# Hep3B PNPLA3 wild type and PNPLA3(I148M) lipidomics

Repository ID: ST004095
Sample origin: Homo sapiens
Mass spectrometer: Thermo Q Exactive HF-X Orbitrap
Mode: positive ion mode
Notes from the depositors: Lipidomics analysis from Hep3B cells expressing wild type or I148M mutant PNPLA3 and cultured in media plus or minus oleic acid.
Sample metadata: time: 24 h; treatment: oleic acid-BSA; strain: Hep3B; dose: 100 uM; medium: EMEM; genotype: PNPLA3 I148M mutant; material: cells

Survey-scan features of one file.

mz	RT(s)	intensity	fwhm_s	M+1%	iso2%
1809.585	1224	2.2e7	6	118	88
627.534	1224	2.1e7	5	44	10
1835.599	1224	1.6e7	3	139	73
931.772	1224	1.6e7	6	69	-
905.757	1225	1.4e7	11	64	23
810.753	1225	1.3e7	5	61	19
912.801	1225	7.8e7	5	60	-
1771.568	1226	1.7e7	9	132	83
1745.553	1226	1.2e7	9	127	85
1054.879	1226	1.1e7	5	81	34
888.801	1227	1.0e9	5	63	20
976.832	1227	2.2e8	5	69	-
589.519	1227	3.4e7	6	46	-
1760.572	1227	2.6e7	5	60	19
886.785	1227	1.5e7	5	67	-
893.757	1227	1.4e7	5	52	22
1733.553	1228	3.3e7	5	112	70
862.785	1229	9.3e8	5	61	19
563.503	1229	3.3e7	5	43	9
1707.537	1229	2.5e7	4	133	89
1797.583	1229	1.9e7	8	101	72
867.741	1229	1.4e7	6	56	-
1681.521	1230	1.1e7	5	147	80
836.770	1231	3.1e8	5	58	18
950.817	1231	3.0e8	5	68	-
924.801	1233	1.6e8	5	70	-
914.817	1233	9.8e7	5	67	24
810.754	1233	6.1e7	5	58	18
1002.848	1233	5.7e7	5	71	-
685.623	1234	1.8e7	21	48	12
978.848	1234	1.6e9	5	69	24
983.803	1234	2.3e7	5	66	20
1939.663	1234	2.1e7	4	121	85
1006.865	1234	1.8e7	8	37	33
679.565	1234	1.6e7	5	43	-
1913.647	1235	2.0e7	5	143	104
952.832	1236	9.7e8	5	67	24
957.787	1236	1.7e7	5	64	19
1887.632	1236	1.3e7	6	123	92
1863.625	1237	9.2e6	5	69	38
926.816	1238	4.3e8	5	67	-
850.785	1238	6.8e7	5	63	21
940.832	1238	5.7e7	5	68	23
1004.860	1238	3.5e7	8	91	-
369.351	1238	3.2e7	4	-	-
714.617	1238	3.1e7	4	-	-
1837.616	1238	1.5e7	5	115	76
907.772	1239	2.2e7	5	64	26
1811.600	1240	3.3e7	4	130	90
902.816	1241	3.9e9	7	64	21
1787.600	1241	4.1e8	5	119	77
894.931	1241	1.2e7	7	80	-
603.534	1242	3.0e8	6	43	10
910.804	1242	1.4e7	6	-	-
911.821	1242	8.7e6	5	-	-
1761.585	1244	2.6e8	5	125	76
214.472	1244	8.3e6	7	-	-
876.801	1244	2.3e9	6	60	20
1735.569	1244	2.0e8	5	112	74
577.518	1244	1.5e8	6	36	8
869.256	1244	8.5e6	6	-	-
1709.553	1245	1.2e8	5	125	78
850.785	1246	8.8e8	6	60	18
1683.537	1246	5.9e7	5	113	63
881.756	1246	1.0e7	11	72	-
551.503	1247	5.9e7	5	40	7
1657.520	1247	2.5e7	5	122	69
824.769	1248	4.4e8	5	58	18
928.832	1248	3.8e8	12	-	-
930.838	1248	9.1e7	12	23	5
978.847	1248	2.1e7	5	64	-
1632.510	1248	1.0e7	4	-	-
1815.621	1249	9.2e6	8	-	-
992.864	1249	8.2e6	5	74	-
952.832	1250	4.5e7	5	67	-
914.816	1250	1.3e7	5	72	-
966.848	1251	3.2e7	5	74	25
888.801	1253	8.7e6	5	61	-
980.863	1253	7.8e8	5	69	25
985.818	1253	1.3e7	5	70	22
929.835	1254	2.4e8	12	-	-
1004.863	1254	3.4e7	7	78	-
1879.659	1254	7.8e6	4	117	74
916.832	1255	6.4e8	5	64	22
954.847	1255	3.8e8	9	67	26
940.832	1255	3.3e7	7	75	-
617.550	1255	1.8e7	5	38	9
369.351	1255	1.6e7	9	-	-
921.787	1255	1.1e7	5	65	21
1827.631	1255	8.8e6	8	130	79
1816.633	1255	8.5e6	4	60	-
1790.618	1256	1.5e7	5	75	33
914.817	1257	1.4e7	5	76	-
890.817	1258	1.2e9	5	62	20
591.534	1258	4.7e7	5	41	10
942.847	1258	3.5e7	12	64	26
1763.600	1258	2.8e7	5	121	74
895.772	1258	2.3e7	5	65	24
946.840	1258	9.0e6	5	68	33
978.848	1259	2.9e7	6	71	-
1737.585	1259	2.0e7	5	116	75
864.801	1260	6.3e8	5	60	19
1711.568	1260	9.8e6	4	125	84
716.633	1260	9.5e6	5	58	-
1006.879	1261	3.3e8	5	71	26
565.519	1261	1.6e7	5	41	9
869.756	1261	1.6e7	6	62	20
838.785	1262	1.9e8	5	58	17
685.623	1262	1.8e7	58	-	-
1011.833	1262	8.3e6	5	70	32
968.863	1262	3.4e7	5	69	27
952.832	1262	3.1e7	5	70	-
702.622	1262	2.1e7	58	-	-
980.863	1263	3.8e8	5	70	26
1032.894	1263	2.8e7	5	79	35
985.819	1263	1.2e7	5	77	30
742.649	1264	1.3e7	4	48	-
935.803	1266	2.7e7	5	80	27
986.872	1266	1.3e7	5	66	24
1867.663	1266	8.4e6	5	153	99
1849.621	1267	1.0e7	4	51	-
930.848	1268	2.7e9	5	66	22
1843.662	1268	2.2e8	4	129	77
631.565	1268	9.1e7	6	49	12
603.534	1268	5.4e7	8	41	-
204.959	1268	9.6e6	4	-	-
922.597	1269	1.1e7	6	-	-
939.212	1269	1.1e7	4	-	-
1817.647	1269	1.5e8	4	139	90
912.845	1269	1.0e7	5	-	-
896.921	1269	9.3e6	5	-	-
1791.631	1270	1.5e8	5	119	76
904.832	1271	2.1e9	6	64	21
928.832	1271	2.4e7	5	73	-
909.788	1271	1.9e7	7	60	23
1765.616	1272	1.0e8	5	122	78
605.550	1272	8.7e7	6	42	9
878.817	1273	1.5e9	5	62	21
1739.600	1273	6.2e7	5	129	78
577.519	1273	3.5e7	8	42	-
1713.585	1275	3.7e7	4	118	71
883.772	1275	2.0e7	6	62	20
852.801	1276	9.4e8	4	59	18
579.534	1276	6.6e7	5	40	8
551.503	1276	3.1e7	4	38	-
1687.568	1276	1.8e7	4	105	76
857.756	1277	2.0e7	4	53	22
1008.895	1278	1.3e8	5	71	29
666.619	1278	3.1e7	5	60	16
1315.202	1278	1.1e7	4	98	57
1263.170	1278	1.5e7	5	96	46
369.351	1279	2.1e8	5	31	4
1289.187	1279	1.4e7	7	107	44
1341.219	1279	1.1e7	5	97	51
944.864	1280	1.7e8	4	69	25
692.634	1280	5.9e7	4	54	14
1367.234	1280	9.4e6	5	109	63
968.863	1280	9.2e6	6	63	-
982.879	1281	1.2e8	8	75	30
956.863	1282	7.8e7	17	71	-
866.817	1282	4.0e7	4	-	-
1032.894	1282	2.0e7	5	73	-
918.848	1283	3.7e8	6	66	22
718.649	1283	3.0e7	5	58	18
923.803	1284	1.4e7	6	72	22
1006.879	1284	1.4e7	9	74	-
970.878	1284	9.4e6	12	80	-
892.832	1285	3.0e8	5	63	20
1034.910	1285	3.4e7	7	73	30
897.787	1285	1.4e7	5	70	20
866.817	1288	1.4e8	4	60	19
1381.249	1290	1.2e7	5	105	62
369.351	1291	1.8e8	6	30	5
631.565	1291	1.3e7	7	47	-
958.879	1292	1.4e9	5	69	23
744.665	1292	2.4e8	5	59	17
1471.296	1292	5.5e7	5	108	62
985.895	1292	4.7e7	12	49	19
963.834	1292	2.4e7	6	61	23
1014.904	1292	8.2e6	6	70	32
1685.510	1293	2.6e7	5	127	78
659.596	1293	2.3e7	5	49	14
1899.726	1293	2.0e7	5	128	97
603.534	1293	9.7e6	5	39	-
1873.710	1294	2.2e7	4	133	80
1659.494	1294	1.4e7	4	126	76
932.863	1295	1.0e9	6	66	23
1847.694	1295	1.9e7	5	140	88
770.680	1295	1.3e7	5	54	19
937.819	1296	2.4e7	6	68	21
988.889	1296	9.8e6	6	57	29
984.893	1297	6.1e7	12	-	-
701.618	1297	4.2e7	58	-	-
633.581	1297	2.2e7	6	41	12
605.550	1297	1.8e7	8	39	-
1821.679	1297	1.8e7	4	123	91
956.863	1297	1.7e7	4	69	-
681.650	1297	1.5e7	31	-	-
686.627	1297	9.1e6	35	35	-
906.848	1298	7.1e8	6	63	22
